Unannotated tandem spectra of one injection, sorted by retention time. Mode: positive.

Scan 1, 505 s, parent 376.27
125.14:3 209.17:21 292.23:20 302.21:15 376.27:100

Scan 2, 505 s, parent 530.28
70.17:11 116.14:100 119.16:49 135.14:6 415.22:8

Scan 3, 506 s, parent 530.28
70.17:13 116.14:100 119.16:60 135.15:6 415.22:9

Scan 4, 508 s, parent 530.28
70.17:10 116.14:100 119.16:65 135.14:6 415.22:10

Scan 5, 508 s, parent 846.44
119.16:100 135.14:36 281.16:14 415.22:61 432.25:25 437.20:45

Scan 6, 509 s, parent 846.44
107.16:2 119.16:100 135.14:34 281.16:12 415.22:51 432.25:23 437.20:44

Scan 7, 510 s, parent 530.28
70.17:12 91.14:3 116.14:100 119.16:71 133.13:6 415.22:10

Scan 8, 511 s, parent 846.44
107.16:2 119.16:100 135.14:35 281.16:12 415.22:60 432.25:26 437.20:43

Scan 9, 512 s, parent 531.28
70.17:7 91.14:3 107.16:3 116.14:77 119.16:100 133.13:12 135.14:6 263.16:5 397.21:2 415.22:7 531.28:8

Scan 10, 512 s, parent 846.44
119.16:100 135.14:38 147.12:6 281.16:11 415.22:62 432.25:25 437.20:50

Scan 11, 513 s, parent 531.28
70.17:2 91.14:3 111.12:2 116.14:21 119.16:100 120.16:9 133.13:11 135.14:4 263.16:6 397.21:3 415.22:2 531.28:8

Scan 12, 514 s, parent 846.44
107.16:2 119.16:100 135.14:36 147.12:5 281.16:14 300.13:7 415.22:66 432.25:28 437.20:73

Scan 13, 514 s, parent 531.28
91.14:3 116.14:15 119.16:100 120.16:9 133.13:11 135.14:3 263.16:6 397.21:3 531.28:8

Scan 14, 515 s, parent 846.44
107.16:2 119.16:100 135.14:38 147.12:6 233.11:3 281.16:12 300.13:4 415.22:66 432.25:28 437.20:70

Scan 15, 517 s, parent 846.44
107.16:3 119.16:100 135.14:42 281.16:13 415.22:65 432.25:27 437.20:62

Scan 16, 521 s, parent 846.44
107.16:2 119.16:100 135.14:36 415.22:75 437.20:65

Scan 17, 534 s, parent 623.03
91.14:8 126.06:11 207.01:6 210.12:12 249.01:7 269.96:15 287.97:10 289.97:18 313.20:19 331.97:33 333.97:8 351.98:23 353.97:12 373.98:14 393.98:57 395.98:11 413.99:32 456.00:40 476.00:42 477.99:66 540.01:100 558.02:33

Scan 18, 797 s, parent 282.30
69.17:7 83.18:16 93.15:8 97.18:13 109.18:8 111.19:8 125.17:4 128.17:5 149.19:5 156.19:3 247.27:14 265.28:17 282.30:100

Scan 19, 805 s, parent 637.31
147.18:33 163.07:3 189.21:4 239.08:15 337.04:83 393.10:63 525.18:19 581.24:24 637.30:100

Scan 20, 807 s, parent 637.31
83.14:7 147.18:32 163.07:5 239.08:14 337.04:89 393.10:56 525.18:22 581.24:32 637.30:100

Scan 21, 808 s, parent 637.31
83.14:9 147.18:24 163.07:5 239.08:16 337.04:82 393.10:60 525.18:22 581.24:29 637.30:100

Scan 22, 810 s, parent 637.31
83.14:7 147.18:30 163.07:4 189.21:4 239.08:13 337.04:87 393.10:59 525.18:20 581.24:24 637.30:100

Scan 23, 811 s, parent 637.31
83.14:8 133.17:3 147.18:28 163.07:6 239.08:13 337.04:84 393.10:59 525.18:21 581.24:29 637.30:100

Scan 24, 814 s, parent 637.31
83.14:8 133.17:2 147.18:28 163.07:6 189.21:5 239.08:14 261.02:4 337.04:89 393.10:61 469.12:9 525.18:23 581.25:30 637.30:100

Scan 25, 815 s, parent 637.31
83.14:6 133.17:2 147.18:23 163.07:4 175.07:3 189.21:4 239.08:12 261.02:4 295.13:4 337.04:81 393.10:58 469.13:10 525.18:21 581.25:29 637.30:100

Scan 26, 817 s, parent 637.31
83.14:7 91.14:2 133.17:2 147.18:25 163.07:5 175.07:2 189.21:4 239.08:13 261.02:3 295.13:4 337.04:84 393.10:64 469.12:11 525.18:23 581.24:32 637.30:100

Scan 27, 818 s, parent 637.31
83.14:5 147.18:24 163.07:4 189.21:4 227.08:3 239.08:14 261.02:3 295.13:5 337.04:89 393.10:66 469.13:12 525.18:24 581.25:33 637.31:100

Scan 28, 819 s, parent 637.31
83.14:6 133.17:3 147.18:24 161.19:2 163.07:4 175.07:2 189.21:4 227.08:3 239.08:14 261.02:3 295.13:5 337.04:92 393.10:67 469.12:11 525.19:25 581.24:33 637.30:100

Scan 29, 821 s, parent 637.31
83.14:5 147.18:22 163.07:4 175.06:2 189.21:3 227.08:2 239.08:14 261.02:3 295.13:5 337.04:87 393.10:63 469.12:10 525.18:24 581.24:31 637.30:100

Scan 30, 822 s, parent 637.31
83.14:5 133.17:2 147.18:21 163.07:4 189.21:3 227.08:3 239.08:12 261.02:3 295.13:5 337.04:82 393.10:61 469.12:10 525.18:25 581.24:32 637.30:100

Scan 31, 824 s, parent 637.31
83.14:4 133.17:2 147.18:18 161.19:2 163.07:4 175.07:2 189.21:3 227.08:2 239.08:11 261.02:3 295.13:4 337.04:74 338.05:8 393.10:58 394.10:9 469.12:10 525.18:23 581.24:33 637.30:100

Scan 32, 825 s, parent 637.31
83.14:6 133.17:2 147.18:25 163.07:5 175.07:2 189.21:5 239.08:15 261.02:4 295.13:6 337.04:91 393.10:69 469.12:12 525.18:25 581.24:33 637.30:100

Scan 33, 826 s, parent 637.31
83.14:7 133.16:3 147.18:26 163.07:5 189.21:3 239.08:13 261.02:3 337.04:90 393.10:64 469.13:9 525.18:23 581.24:32 637.30:100

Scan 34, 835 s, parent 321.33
69.17:6 83.18:13 95.17:19 97.18:13 109.18:11 121.17:7 135.18:6 149.19:5 303.33:22 321.33:100

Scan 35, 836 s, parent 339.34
69.17:35 71.19:32 81.16:59 83.18:78 85.19:52 93.15:48 95.17:77 97.18:69 107.16:50 109.18:48 111.16:34 121.17:51 125.16:35 135.18:56 139.17:45 149.19:48 153.18:43 163.20:36 167.20:34 177.21:31 303.33:76 321.33:100

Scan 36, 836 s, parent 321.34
69.17:7 83.18:16 95.17:22 97.18:13 109.18:11 121.17:10 135.18:8 149.19:5 177.21:3 303.33:25 321.33:100

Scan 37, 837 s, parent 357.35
69.17:22 71.19:22 81.16:35 83.18:54 85.19:33 95.17:53 97.18:49 107.16:27 109.18:32 111.19:24 121.17:35 125.16:23 135.18:34 139.17:30 149.19:31 153.18:29 163.20:24 167.19:24 181.21:22 195.22:22 303.33:46 321.33:100

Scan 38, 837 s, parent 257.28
71.19:10 89.15:15 95.17:7 97.18:7 103.15:18 117.16:8 131.17:4 257.28:100

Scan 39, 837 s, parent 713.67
71.19:4 83.18:4 85.19:6 95.17:5 97.18:6 111.19:4 121.17:4 125.16:4 135.18:5 139.17:6 149.19:6 153.18:6 163.20:5 167.19:5 181.21:5 195.22:4 199.21:4 213.22:4 303.33:9 321.33:25 339.34:100 357.35:22

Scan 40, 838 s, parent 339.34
69.17:38 71.19:32 81.16:59 83.18:80 85.19:52 93.15:52 95.17:75 97.18:71 107.16:44 109.18:49 111.16:33 121.17:53 125.16:37 135.18:63 139.17:47 149.19:50 153.18:45 163.20:42 167.19:37 181.21:31 303.33:75 321.33:100

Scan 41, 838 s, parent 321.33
69.17:8 83.18:13 95.17:18 97.18:15 109.18:13 121.17:7 135.18:7 149.19:5 303.33:22 321.33:100

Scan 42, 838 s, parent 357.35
69.17:27 71.18:27 81.16:34 83.18:53 85.19:38 93.15:28 95.17:46 97.18:48 107.16:29 109.18:29 121.17:37 125.16:22 135.18:44 139.17:31 149.19:34 153.18:30 163.20:23 167.19:22 181.21:26 209.23:20 303.33:47 321.33:100

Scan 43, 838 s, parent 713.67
71.18:4 83.18:4 85.19:7 95.17:5 97.18:6 109.18:5 111.19:4 121.17:4 125.16:5 135.18:6 139.17:6 149.19:6 153.18:6 163.20:6 167.19:6 181.21:5 185.20:4 195.22:4 303.33:11 321.33:29 339.34:100 357.35:23

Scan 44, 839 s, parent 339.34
69.17:29 71.19:34 81.16:56 83.18:70 85.19:52 93.15:48 95.17:69 97.18:67 107.16:48 109.18:46 111.16:36 121.17:53 125.16:36 135.18:58 139.17:40 149.19:46 153.18:40 163.20:35 167.19:34 181.21:28 303.33:73 321.33:100

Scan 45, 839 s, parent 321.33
69.17:7 83.18:16 95.17:19 97.18:13 109.18:11 121.17:10 135.18:8 149.19:4 191.22:3 303.33:22 321.33:100

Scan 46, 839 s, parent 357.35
69.17:25 71.19:22 81.16:37 83.18:51 85.19:31 93.15:25 95.17:47 97.18:47 107.16:28 109.18:28 111.16:21 121.17:37 125.16:23 135.18:38 139.17:29 149.19:35 153.18:25 163.20:22 167.20:21 181.21:23 303.33:49 321.33:100

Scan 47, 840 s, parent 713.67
83.18:5 85.19:7 95.17:5 97.18:6 111.19:4 121.17:4 125.16:5 135.18:6 139.17:6 149.19:6 153.18:7 157.18:4 163.20:6 167.19:6 171.19:4 181.21:4 195.22:4 209.23:4 303.33:10 321.33:27 339.34:100 357.35:21

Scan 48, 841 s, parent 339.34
69.17:37 71.19:39 81.16:63 83.18:83 85.19:48 93.15:51 95.17:78 97.18:73 107.16:51 109.18:49 111.16:38 121.17:59 125.16:37 135.18:62 139.17:50 149.19:49 153.18:41 163.20:37 167.19:38 181.21:32 303.33:77 321.33:100

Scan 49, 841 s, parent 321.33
69.17:7 83.18:13 95.17:18 97.18:12 109.18:11 121.17:10 135.18:7 149.19:5 163.20:3 303.33:24 321.33:100

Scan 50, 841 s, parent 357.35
69.17:26 71.18:24 81.16:38 83.18:57 85.19:39 93.15:30 95.17:48 97.18:50 107.16:31 109.18:32 111.16:24 121.17:39 125.16:28 135.18:45 139.17:29 149.19:34 153.18:29 163.20:23 167.19:26 181.21:24 303.33:48 321.33:100

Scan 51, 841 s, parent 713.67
71.18:5 83.18:5 85.19:8 95.17:5 97.18:7 109.18:5 125.16:6 135.18:7 139.17:8 149.19:8 153.18:8 163.20:7 167.19:6 177.21:5 181.21:6 185.20:5 195.22:6 209.23:5 303.33:13 321.33:30 339.34:100 357.35:20

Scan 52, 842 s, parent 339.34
69.17:38 71.18:32 81.16:61 83.18:87 85.19:54 93.15:44 95.17:79 97.18:76 107.16:48 109.18:49 111.16:33 121.17:59 125.16:36 135.18:60 139.17:46 149.19:50 153.18:46 163.20:39 167.20:36 177.21:31 303.33:77 321.33:100

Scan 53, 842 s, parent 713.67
71.18:5 85.19:7 97.18:7 109.18:5 111.19:4 121.17:5 125.16:5 135.18:6 139.17:7 149.19:8 167.19:7 177.21:5 191.22:5 209.23:5 219.25:3 227.23:4 255.26:4 321.33:26 339.34:100 357.35:20

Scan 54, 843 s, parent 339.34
71.19:56 83.18:89 95.17:100 97.18:74 99.20:16 109.18:63 121.17:68 125.16:34 135.18:52 139.17:39 149.19:50 153.18:33 167.19:39 177.21:30 195.22:34 209.23:20 223.25:22 303.33:75 321.33:88

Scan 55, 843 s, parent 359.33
71.18:16 81.16:26 85.19:26 95.17:49 97.18:35 109.18:34 111.19:15 123.19:18 125.16:10 127.22:5 135.18:11 149.19:8 153.18:7 163.20:6 181.21:7 195.22:5 223.24:4 267.30:86 303.33:13 321.33:20 341.32:100

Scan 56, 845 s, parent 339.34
71.19:65 81.16:100 85.19:99 95.17:93 97.18:96 109.18:78 111.19:45 121.17:67 135.18:85 149.19:70 167.20:42 181.21:35 195.22:33 237.25:30 321.33:89

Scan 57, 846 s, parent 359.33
67.16:5 71.19:23 81.16:24 85.19:26 95.17:54 97.18:24 109.18:30 111.19:12 123.19:14 137.20:9 151.21:6 267.30:85 341.32:100

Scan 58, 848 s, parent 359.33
67.16:5 71.18:18 81.16:22 83.18:17 85.19:26 95.17:57 97.18:21 109.18:33 123.19:18 137.20:8 151.21:4 249.29:10 267.30:79 341.32:100

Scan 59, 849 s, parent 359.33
67.16:5 71.18:15 81.16:20 95.17:43 97.18:19 109.18:29 111.19:14 123.19:14 137.20:8 151.21:4 167.23:3 267.30:88 341.32:100

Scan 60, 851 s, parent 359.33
67.16:4 81.16:23 85.19:26 95.17:48 97.18:22 109.18:28 111.19:13 123.19:17 125.20:4 137.20:9 151.21:4 165.22:2 175.09:3 249.29:8 267.30:86 285.30:12 341.32:100

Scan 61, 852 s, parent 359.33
67.16:5 71.19:14 81.16:20 85.19:22 95.17:43 97.18:18 99.20:5 109.18:26 111.19:11 123.19:17 125.20:3 137.20:8 151.21:4 249.29:10 267.30:82 285.30:13 341.32:100

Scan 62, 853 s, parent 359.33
67.16:5 71.18:17 81.16:20 95.17:47 97.18:19 109.18:27 123.19:14 125.20:3 137.20:12 267.30:86 341.32:100

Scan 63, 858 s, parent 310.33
69.17:7 83.18:15 95.17:8 97.18:11 114.16:6 125.16:5 135.18:5 275.30:12 293.31:19 310.33:100

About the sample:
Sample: run type: medium control; material: culture supernatant and cell pellet extract; method: positive mode LC-MS/MS; medium: SM10; strain: SCSIO 001680 (strain 63); time: 12 days
Study: Streptomyces sp. SCSIO 001680 associated with nudibranch
Accession: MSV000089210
